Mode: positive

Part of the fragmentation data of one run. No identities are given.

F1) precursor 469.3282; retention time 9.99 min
196.0631/151
197.0224/167
200.9578/393
205.0068/125
225.0528/151
226.9525/289
226.9639/130
242.9253/193
245.1198/1000
249.1019/146
256.0623/172
256.9522/151
262.9264/326
279.1148/138
283.1770/611
283.1986/134
284.1768/452
287.1849/130
292.9187/272
294.9150/138
320.8799/226
326.1678/146
333.9576/134
335.9299/134
346.8502/130
350.9563/125
382.9889/130
402.8352/130
409.8770/142
411.3691/138
413.2730/193
425.9270/146
426.7899/188
440.9533/176
444.7191/138
469.3221/645

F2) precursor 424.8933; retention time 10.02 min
195.1201/49
198.9610/30
203.0709/214
203.0934/49
206.8895/34
214.9437/30
216.9266/53
218.9205/106
220.9357/276
221.0895/42
221.9391/32
221.9596/33
226.9498/263
239.1511/217
239.1706/38
240.1513/86
240.1786/35
245.1187/1000
245.1411/258
245.1574/67
245.1889/36
246.1203/216
247.1191/48
268.9962/31
283.1831/31
285.0384/35
288.9229/404
309.8528/31
309.9282/33
338.7987/38
354.9942/52
355.0072/49
357.1391/50
357.1562/40
373.3026/35
390.2458/36

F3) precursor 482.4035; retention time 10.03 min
195.0826/91
200.9568/77
209.0352/75
214.9302/80
225.0515/77
226.9502/820
234.9244/77
239.1474/235
249.0730/83
256.9873/77
270.9524/80
278.8847/77
280.8989/130
280.9259/75
283.1755/1000
284.1964/110
284.9583/72
288.9183/155
289.9804/97
292.8917/75
294.8966/86
300.8915/75
317.9430/75
327.2525/83
336.9226/130
358.9711/144
363.9215/75
365.1549/91
380.9479/155
389.8687/146
392.9723/80
425.8733/83
436.9987/75
442.1444/91
458.8598/97
469.8362/133

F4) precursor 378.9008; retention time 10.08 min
195.1242/1000
195.8959/293
197.0245/275
199.1488/239
207.9026/422
208.8841/596
211.1853/303
213.1118/303
213.8924/293
216.8646/229
218.8711/275
226.8947/257
226.9536/725
232.0752/229
236.8735/257
236.9465/284
237.2411/293
239.1525/275
251.0871/239
251.2617/257
267.2666/266
272.9828/339
283.0080/266
295.9233/303
300.8995/266
300.9685/284
310.8587/257
310.9045/257
312.1312/257
319.0412/248
319.8757/229
322.9219/284
322.9577/229
334.8422/321
337.0082/248
337.9818/587

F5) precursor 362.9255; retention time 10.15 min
195.1318/96
199.8948/96
203.0520/92
209.0573/116
211.1675/86
217.0179/82
218.8665/82
219.8755/86
220.0435/99
225.0556/332
225.9687/89
226.0507/199
226.8937/137
226.9536/1000
227.9543/96
236.8829/86
236.9064/82
244.8989/79
250.9900/82
257.0700/82
260.0657/79
270.8724/79
274.8551/116
280.8951/103
282.1768/82
291.8996/96
293.9694/89
294.8809/99
295.9596/99
301.0376/92
306.8582/82
307.9291/96
316.8575/92
321.0157/79
336.9267/86
361.1642/110

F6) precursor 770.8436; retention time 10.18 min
198.9645/105
200.9394/103
200.9500/82
225.0538/102
226.9513/1000
226.9833/100
227.9566/106
242.9266/66
244.1473/48
248.9473/52
284.9737/48
288.9308/73
327.8703/48
334.9010/49
350.9016/52
362.9253/338
363.9315/85
378.3208/48
378.9106/51
387.9974/57
394.9411/52
420.9087/70
426.9619/48
430.9014/141
430.9168/254
439.1422/55
451.0122/55
463.0540/57
465.2260/60
498.8969/266
502.9144/61
547.1697/61
547.8452/49
556.8609/82
634.8785/130
658.9058/58

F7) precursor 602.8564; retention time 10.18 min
194.9363/188
204.2272/62
206.9269/71
220.9331/159
220.9434/139
221.1416/71
225.0529/335
226.0538/60
226.9505/1000
242.9647/69
262.9226/264
273.2383/60
288.9204/79
306.9226/87
329.2441/107
330.9989/62
331.0406/62
348.9574/65
352.9021/95
362.9282/89
365.8045/71
382.9320/67
391.0007/67
397.8212/60
398.9045/77
415.2765/71
430.9138/101
456.8878/79
464.8945/99
465.2203/62
479.2248/69
504.8460/71
511.0453/101
536.7019/65
599.9433/87
600.4828/91

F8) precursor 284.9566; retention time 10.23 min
196.9880/385
197.0589/308
201.0609/615
205.1273/558
208.1111/289
217.0833/365
217.1217/577
217.1939/346
217.8689/231
223.0123/269
224.1384/577
225.0561/1000
226.2196/423
228.1069/731
229.0998/712
245.1122/615
245.1409/596
245.1649/385
250.1172/519
251.1283/519
253.1336/635
255.1102/365
256.1210/385
260.8909/308
266.3190/481

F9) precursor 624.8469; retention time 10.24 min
198.9717/68
200.9465/206
216.9142/68
216.9345/82
218.9264/84
220.2047/57
220.9339/119
225.0485/78
225.0606/73
226.9508/1000
226.9743/112
227.9608/85
232.8934/85
242.9146/64
284.9531/60
294.9376/80
305.9124/59
313.7235/68
318.9255/77
325.2617/60
327.0211/112
331.9182/132
336.9224/96
341.7015/59
352.8995/141
354.0660/59
354.8875/59
361.0303/59
362.9330/162
387.9841/78
394.3664/60
420.8799/80
420.9177/78
421.8940/78
457.2585/59
488.8843/109

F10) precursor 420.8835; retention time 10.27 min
196.9321/106
216.9231/430
218.9368/177
220.9403/196
225.0684/185
226.9513/1000
227.2176/94
231.1271/109
254.9758/98
263.1656/113
267.0414/113
267.0965/102
272.9448/106
275.2079/109
284.9866/121
287.8546/98
288.1559/98
288.9202/158
300.8942/113
305.9413/196
307.8915/128
321.1473/109
322.9625/287
323.0567/102
325.9771/113
327.0125/279
350.9534/106
361.1845/98
363.1947/102
374.9370/109
379.0238/102
382.9290/121
387.1915/121
395.0064/151
398.8998/98
403.1978/98

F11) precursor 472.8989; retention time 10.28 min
200.9517/1000
201.9584/78
208.0272/75
208.8847/75
213.1364/86
218.9277/73
225.0446/112
225.0570/125
225.0836/88
226.9503/371
244.9732/75
250.8954/96
250.9294/70
257.2271/75
268.0969/120
270.9695/86
273.1067/83
290.9184/88
301.0216/75
314.9077/94
320.9608/73
327.0199/73
331.1799/78
335.0243/73
336.9264/291
358.8667/112
362.9276/135
372.9064/73
373.1606/91
397.9281/86
413.2774/130
414.2710/164
414.3022/75
426.8531/75
441.8828/78
470.9234/81

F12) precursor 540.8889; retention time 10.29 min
198.9527/163
200.9532/1000
225.0479/204
225.0584/168
226.9494/564
242.9218/152
267.9402/73
268.0906/75
268.9393/179
268.9454/172
271.7953/75
285.9954/75
288.9202/227
288.9316/134
311.0356/95
327.2046/549
328.2082/102
334.9598/75
335.0368/98
336.7975/73
336.9286/984
336.9517/147
352.9464/84
355.8657/77
364.7864/73
379.0252/104
402.9027/77
403.0700/104
404.9157/213
416.9924/93
427.0967/116
436.8451/77
487.8468/88
496.8235/88
521.5397/84
524.4188/93

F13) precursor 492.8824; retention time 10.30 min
196.0823/48
207.0612/51
216.9232/48
216.9345/48
218.9350/87
220.9400/192
225.0540/76
226.9529/207
230.9118/67
248.0472/51
255.8908/51
272.9499/46
278.8949/49
284.9892/46
288.9236/1000
288.9841/76
289.9204/54
291.8446/53
306.8958/54
320.9224/49
333.9716/54
338.0741/51
362.9642/54
370.0415/49
383.9991/46
395.0050/46
396.8326/49
400.9689/56
404.9425/48
405.8579/57
446.7650/49
465.9965/117
466.0130/74
475.1417/56
482.8575/48
485.9977/67

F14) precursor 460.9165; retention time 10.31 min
198.9574/414
200.9521/367
209.1614/133
220.9368/133
226.9495/1000
227.9587/243
240.8719/138
247.0308/152
248.0448/138
255.9153/133
256.9547/195
259.0052/143
266.9489/229
271.0161/133
278.9051/133
290.2881/148
304.9171/138
310.0091/162
313.0081/143
322.0148/152
324.9249/138
333.0378/143
334.9284/238
334.9344/362
352.9017/186
365.1373/167
370.2330/148
382.9207/143
401.9170/167
406.3176/148
409.2636/138
425.6964/167
445.2649/133
446.9235/138
448.8992/181
454.0194/148

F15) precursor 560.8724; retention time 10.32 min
198.9583/149
200.9532/103
218.9160/112
220.9391/330
220.9527/90
225.0519/376
226.9491/496
226.9650/267
232.9062/95
243.9392/127
282.9771/81
286.1870/110
288.9225/1000
288.9438/139
289.9239/205
300.9023/90
301.2634/88
313.2816/83
318.7991/83
354.8528/81
356.9021/159
356.9270/90
358.8593/98
361.0206/130
362.0840/83
396.0005/83
410.8524/137
413.9034/83
420.8830/88
424.9051/188
430.9098/181
453.2010/88
486.9904/83
492.8840/122
497.8230/90
503.8559/81

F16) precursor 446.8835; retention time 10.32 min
204.9914/212
206.9093/229
216.9503/220
226.9469/898
226.9590/898
226.9624/542
236.9111/280
242.9170/432
242.9321/1000
243.1557/305
243.9201/246
248.9038/313
260.1472/271
265.0638/271
267.9077/331
272.9929/246
285.2684/229
304.9011/305
306.9708/220
307.2445/229
312.9999/254
313.0447/288
313.9377/254
316.9720/263
317.2473/254
318.9209/229
320.8758/297
324.9663/263
329.8732/458
335.0338/365
351.8315/220
376.8335/322
378.0558/271
378.8480/246
380.0288/229
385.9544/237

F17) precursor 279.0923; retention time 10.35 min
195.9216/19
195.9966/21
196.0223/17
199.0106/19
200.0031/18
200.1351/20
201.0475/336
201.0631/65
202.1346/25
203.0018/26
203.0694/27
203.1087/18
206.1151/20
206.8828/24
208.8891/20
209.9724/15
210.1965/15
213.0961/17
218.0249/17
219.0047/25
219.0273/13
219.0556/160
219.0885/24
220.0639/27
235.1663/32
236.0519/25
238.0506/20
238.9489/19
248.2039/23
250.1710/20
260.0929/25
276.2654/22
279.0931/1000

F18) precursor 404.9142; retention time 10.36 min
195.1253/236
200.9515/1000
213.0045/141
216.9119/127
219.9686/123
222.8980/150
225.0515/109
226.9510/227
229.8697/141
229.9301/114
234.9220/155
237.2246/132
255.1518/150
267.1033/182
273.8966/127
276.9070/141
278.9384/141
283.2656/195
283.9642/182
284.2093/127
310.9234/109
314.8470/118
315.0208/118
316.8139/109
321.0019/132
322.0120/123
324.1362/123
331.9994/114
334.8702/118
340.1686/141
343.2814/123
347.9943/177
360.3268/141
360.9431/109
362.9322/123
385.2300/118

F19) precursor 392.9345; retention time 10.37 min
194.9415/132
195.1238/1000
195.1403/146
195.1724/141
198.9536/741
198.9700/255
202.8731/132
213.1095/146
214.9841/105
217.8825/114
227.1853/105
239.1619/127
245.1194/146
246.1174/109
246.8817/114
257.0332/123
260.9873/141
288.9438/132
309.9066/118
321.2049/141
325.8223/155
325.8555/109
326.9092/118
327.0686/182
328.0782/132
336.2470/136
336.9688/123
342.9043/118
345.0850/336
354.8990/136
372.8798/109
375.3224/114
376.3493/114
377.3222/236
391.1808/114
391.2989/132

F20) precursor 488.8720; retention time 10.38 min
195.1146/65
200.9525/221
206.9930/65
214.9841/67
216.9188/219
217.0152/87
218.9209/69
225.0525/192
226.9270/65
226.9518/1000
226.9752/98
226.9972/91
228.9798/67
230.8804/65
232.9108/107
273.0106/67
276.0034/83
283.1058/76
284.9586/181
292.8657/76
299.0029/118
301.0207/67
314.0370/116
327.0130/98
332.9904/67
339.9287/78
344.8659/65
350.8903/74
350.9125/71
352.9016/112
353.8932/78
355.0057/85
410.7918/65
430.8060/69
430.9125/118
487.3177/100

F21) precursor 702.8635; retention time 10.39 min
198.9535/44
200.9502/60
216.9220/63
225.0492/81
226.9514/1000
226.9832/94
232.9062/36
242.9260/76
244.9266/84
272.9434/51
294.8887/46
294.9365/101
296.9691/38
306.8904/38
362.9310/182
363.9368/56
375.9430/57
376.9107/48
430.9159/254
431.9062/50
466.8296/46
469.9563/46
495.8423/50
497.0011/49
498.8939/91
504.8486/48
519.9119/42
566.8884/104
566.9451/40
566.9819/60
591.0894/40
600.0762/53
627.3196/40
640.7100/38
654.8693/57
702.8580/42

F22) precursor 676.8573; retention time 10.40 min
200.9510/1000
200.9654/258
208.9821/140
224.8884/140
225.0469/140
226.9362/262
226.9500/846
226.9823/317
227.9611/177
246.8745/149
253.0508/140
276.1280/154
300.8969/167
310.9126/145
310.9288/172
336.9267/240
336.9773/158
379.0308/240
388.9531/190
404.9164/824
416.9637/222
430.8718/195
439.2174/163
468.8925/149
472.9047/615
473.8895/149
495.2605/615
496.8281/181
497.0002/199
528.8965/149
540.8961/688
541.0977/154
562.8591/149
608.7997/195
608.9262/149
663.4622/366

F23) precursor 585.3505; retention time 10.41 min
194.9329/207
198.9547/263
216.9210/244
225.0522/226
226.9538/1000
226.9675/350
227.9552/410
228.1971/161
242.9276/203
246.9444/249
272.9446/387
286.9307/207
310.9113/221
311.2928/286
314.9304/189
324.8946/323
329.9831/240
335.0251/203
336.9229/226
362.9259/594
362.9757/161
379.9154/203
381.7962/171
382.9162/230
392.8891/350
401.8832/175
408.9579/240
436.8755/194
446.9485/198
465.2220/217
471.0019/217
474.9515/171
492.9215/235
498.9178/180
538.3878/198
585.3511/166

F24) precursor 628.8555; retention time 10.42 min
198.9307/88
220.9321/319
220.9418/282
225.0546/198
226.9537/1000
242.9265/85
265.0440/167
267.1013/195
278.8923/88
279.0841/99
283.2625/186
288.9207/144
288.9456/169
289.9241/99
290.9144/96
294.9439/104
306.8555/155
314.9502/93
343.1680/104
356.9130/319
363.9565/90
402.9124/121
422.8840/161
424.8958/229
430.9092/184
432.0430/104
433.9096/90
439.8964/93
444.9857/147
470.9084/133
492.8940/133
499.8436/102
505.9955/88
537.9745/93
569.3901/282
624.8568/158

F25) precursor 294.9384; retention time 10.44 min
197.0052/104
199.0948/101
203.0738/69
204.0588/104
207.0414/108
210.9474/66
221.1189/76
222.9437/66
225.0460/476
225.0552/472
226.0503/153
226.9155/80
226.9516/1000
226.9693/264
227.0515/87
228.8751/59
229.0813/87
251.9100/76
252.1725/108
252.8925/69
252.9218/76
266.2490/80
273.0991/49
277.2204/83
293.2664/87

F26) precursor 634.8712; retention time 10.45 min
200.9492/62
225.0522/245
226.0607/94
226.9500/1000
227.0061/65
227.9566/75
243.9368/54
247.0405/57
268.8827/72
268.9068/92
288.9152/75
288.9386/88
294.8819/108
294.9395/125
300.8930/71
304.9053/106
308.8849/63
315.0208/58
326.9950/60
336.9351/65
361.0260/151
362.9247/503
371.9601/60
373.0877/85
374.0009/58
376.9167/72
382.8980/57
430.8617/66
430.9134/448
430.9316/132
432.9626/71
457.0547/75
498.8891/152
498.9041/219
536.5104/63
598.9026/62

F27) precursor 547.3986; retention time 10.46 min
195.0184/39
198.9558/65
198.9725/40
200.9565/46
211.0215/79
216.9232/31
225.0507/49
226.0588/35
226.9536/139
247.0369/44
262.9235/41
272.9347/31
298.3511/33
300.8941/34
305.1375/1000
305.1806/89
306.1410/171
309.8626/33
318.7920/41
323.1420/111
344.8641/35
345.9113/31
359.9774/56
362.9265/58
369.0027/39
381.8131/40
411.9561/40
414.9474/38
420.3559/35
426.9929/42
449.0977/31
466.9012/44
478.9420/46
479.2473/113
489.8065/66
543.8101/35

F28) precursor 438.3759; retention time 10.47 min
195.1382/92
197.1234/84
199.8710/89
219.1293/75
219.1746/75
225.1053/131
226.9548/203
232.9074/437
233.0394/78
236.9144/111
238.9939/75
239.1493/1000
239.1856/153
240.1430/89
240.1619/120
242.0041/84
244.9524/131
269.9486/92
274.9896/106
288.8736/89
296.9031/100
300.8949/231
301.2102/114
304.9599/78
322.8925/142
322.9173/103
329.0161/78
355.0836/78
367.2376/81
369.9973/81
371.1628/220
382.9200/78
383.2076/75
414.8913/89
422.3550/75
436.1511/81

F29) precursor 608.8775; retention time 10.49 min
198.9480/150
200.9540/509
210.1699/78
214.9324/71
225.0519/120
226.9362/106
226.9518/809
226.9696/164
242.9242/120
258.9609/69
288.9282/152
294.9323/166
302.8703/69
311.2987/71
326.9368/81
331.0182/99
331.0462/90
336.9254/1000
336.9524/157
358.8492/71
362.9292/214
378.0356/76
381.9177/83
404.8501/111
404.9194/532
414.0747/76
431.9476/74
432.9058/78
433.9479/74
446.0178/78
472.8976/214
487.9164/71
504.6775/71
536.9076/76
567.7545/78
582.9357/99

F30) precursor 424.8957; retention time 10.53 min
203.0756/176
203.0912/26
207.1802/25
218.9178/60
220.9353/191
220.9778/28
226.9517/69
239.1472/235
242.1613/26
242.9313/24
245.1185/1000
245.2013/28
246.1218/150
247.1158/48
259.1482/31
263.1235/53
265.0016/24
274.1322/27
278.8668/26
280.9413/25
286.1507/25
288.9208/259
288.9344/128
303.1954/24
304.0170/30
312.9647/32
350.2826/26
354.9480/26
355.0345/25
356.9986/24
357.0710/28
357.1404/38
372.9625/28
374.9400/24
395.0037/47
408.9013/24

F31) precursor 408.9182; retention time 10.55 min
195.1254/1000
195.1375/681
196.1316/302
198.9178/250
200.1850/267
202.1216/250
202.9560/259
204.9557/354
204.9701/388
213.8969/276
221.1689/259
223.9230/267
226.9539/664
236.1554/267
245.0738/233
246.9923/302
250.1816/319
268.8330/276
272.8968/250
272.9424/819
273.9599/250
274.9388/250
278.9537/250
288.9256/293
289.9335/233
292.9204/241
298.9165/293
301.2713/250
307.1667/371
307.2579/371
311.0364/646
313.0568/233
325.9605/276
365.8660/241
374.2792/241
379.0281/345

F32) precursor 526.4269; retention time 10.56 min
198.9501/106
200.9568/116
203.0694/86
225.0583/84
226.9513/217
248.8845/79
254.9782/74
256.9634/254
257.2468/84
261.9081/76
262.9248/74
268.8988/84
275.8903/84
288.9233/111
294.8756/86
320.9620/91
322.9137/74
327.2007/1000
334.9289/130
339.9964/79
362.9370/126
365.1607/76
370.9638/76
388.8425/86
399.1719/79
430.9293/91
436.7203/81
453.9737/79
456.9430/111
457.0809/91
459.0368/74
469.3356/79
471.7941/81
500.8071/89
507.5151/138
523.5937/101

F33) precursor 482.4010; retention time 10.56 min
198.9566/105
200.9455/167
200.9579/163
207.1736/95
214.9123/99
225.0523/208
226.9491/412
226.9754/105
237.9277/102
239.1832/95
240.2379/119
242.9265/99
245.8821/95
249.1406/105
250.9633/116
267.9327/95
278.9636/204
279.9773/95
283.1717/1000
288.9256/156
305.1559/163
328.9161/102
366.9648/99
367.8586/173
369.0998/95
372.0171/95
378.8926/95
384.9356/102
388.9013/102
395.0172/119
396.3417/99
414.9645/190
440.8569/228
446.4706/105
465.5009/99
466.3799/102

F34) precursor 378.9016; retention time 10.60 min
195.1228/1000
195.9045/140
201.1087/161
209.1060/167
220.8754/199
221.1371/140
226.9500/129
227.9081/172
231.1201/129
232.8571/194
234.8821/124
236.9536/140
241.0453/145
242.1327/145
242.9213/317
243.0268/140
245.0115/124
246.0766/140
247.0958/156
250.9100/172
251.0943/124
259.9941/134
267.1064/129
269.8781/156
274.2564/134
295.9333/129
298.9331/296
299.9734/151
301.1093/161
316.9720/134
317.1655/156
318.9291/140
330.9069/183
337.9791/387
368.9410/156
377.3210/140

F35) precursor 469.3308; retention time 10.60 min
198.9556/182
200.9710/114
200.9828/79
218.9209/92
220.9345/84
225.0553/193
226.9546/413
230.8944/82
241.0287/87
243.2296/84
245.1166/1000
246.1259/177
246.9370/79
256.9399/79
264.9766/158
267.0914/139
274.9008/79
283.1766/698
284.1750/212
284.9582/87
288.9152/117
293.0541/90
297.2514/109
300.9632/87
327.1943/92
330.9074/84
356.9928/84
359.0755/90
371.8902/106
373.0926/79
380.9867/117
399.0129/79
423.4221/82
438.9818/103
467.1803/82
469.3257/402

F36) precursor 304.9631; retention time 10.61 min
196.0952/72
200.9068/94
200.9350/97
208.8825/101
212.0560/108
217.8983/69
220.9732/116
222.9208/79
227.1300/83
229.1137/72
245.1169/1000
245.1481/144
245.2344/40
245.2752/36
246.0334/40
246.1169/155
246.7783/40
248.9497/76
253.9233/108
261.1728/108
263.9360/152
274.8322/40
275.2003/90
281.0311/97
286.1818/58
290.0717/130

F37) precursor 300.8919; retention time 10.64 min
195.1275/233
202.8993/258
203.1632/175
216.1461/250
218.8733/183
225.2260/242
233.9774/233
235.1684/208
238.1828/108
239.0459/217
239.1146/225
241.1689/208
241.9493/192
245.1119/758
245.1159/1000
245.7933/108
247.2474/167
256.9866/217
257.2198/158
265.2583/125
267.2065/183
270.0844/158
281.9891/208
283.2655/200
285.0176/217
290.2776/250
297.8825/117
298.2684/175
298.3451/175
299.2028/342

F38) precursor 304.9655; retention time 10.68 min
200.9922/137
209.9636/92
210.2343/46
211.1208/112
212.2411/137
213.0425/117
213.1252/104
218.8914/129
219.1180/88
240.1217/42
245.1216/1000
246.1167/271
246.1486/117
248.1581/108
249.8781/46
254.2235/146
255.0858/42
261.9527/88
263.1259/112
287.1122/100
288.1689/75
302.2020/79

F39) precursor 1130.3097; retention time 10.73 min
221.0879/213
225.0414/297
226.9509/1000
239.0951/814
240.0970/199
241.0911/85
281.0508/161
282.0540/115
295.1037/252
296.0992/100
299.0607/846
299.0899/260
300.0652/117
301.0557/111
313.1161/90
341.0099/90
355.0703/933
356.0673/540
356.0868/86
357.0721/260
359.0281/430
359.0323/349
361.0315/207
369.1179/147
415.0377/257
416.0265/97
416.0407/160
418.9936/152
429.0856/470
430.0859/369
431.0872/221
503.1109/162
504.1115/91
1128.3096/247
1128.3385/232
1130.3180/417

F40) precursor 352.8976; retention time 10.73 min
203.0716/163
204.9563/252
205.8097/106
207.0282/138
212.8772/163
215.0648/382
216.9187/439
217.9209/114
218.0045/187
225.0629/244
230.8851/252
230.9758/211
236.9677/236
239.1264/187
243.0363/252
245.1173/1000
248.8821/154
249.0343/187
254.8829/211
258.8648/146
260.3027/106
267.8951/187
269.0122/504
282.1202/122
296.0281/179
296.9796/203
300.9818/146
305.0294/195
305.1310/114
309.9437/325
322.9164/179
323.0072/195
323.9681/219
335.1504/260
335.1868/146
342.2328/187
